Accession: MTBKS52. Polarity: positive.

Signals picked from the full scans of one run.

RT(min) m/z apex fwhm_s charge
1.44 102.091 1.7e1 23 -
1.44 212.951 9.1e0 6 -
1.45 381.080 1.8e1 5 -
1.45 185.950 7.3e0 4 -
1.47 461.970 6.4e1 2 -
1.47 227.016 6.2e1 4 -
1.47 143.034 6.1e1 4 -
1.47 141.017 5.8e1 2 -
1.47 443.954 1.7e1 3 -
1.48 148.063 2.0e1 3 -
1.48 123.006 1.7e1 5 -
1.48 147.076 7.1e0 5 -
1.49 449.973 5.8e1 3 -
1.49 439.989 3.4e1 3 -
1.49 175.024 2.9e1 5 -
1.49 568.129 2.3e1 3 -
1.49 492.897 1.0e1 3 -
1.49 630.999 9.1e0 3 -
1.50 215.015 5.5e1 3 -
1.50 229.153 5.5e1 6 -
1.50 230.991 5.5e1 4 -
1.50 147.029 5.3e1 3 -
1.50 442.984 2.7e1 2 -
1.50 189.123 2.7e1 3 -
1.50 514.127 1.2e1 7 -
1.51 314.972 9.1e0 5 -
1.51 201.954 3.7e1 4 -
1.51 263.956 3.6e1 4 -
1.53 143.027 1.0e1 3 -
1.55 256.128 2.6e1 5 -
1.55 104.105 1.6e1 7 -
1.56 186.957 7.8e0 4 -
1.56 128.951 2.4e1 3 -
1.57 143.960 1.2e1 3 -
1.58 130.048 3.8e1 6 -
1.58 185.944 7.1e0 6 -
1.62 228.965 4.1e1 4 -
1.62 111.027 1.0e1 4 -
1.63 113.962 3.1e1 4 -
1.63 104.103 1.0e1 2 -
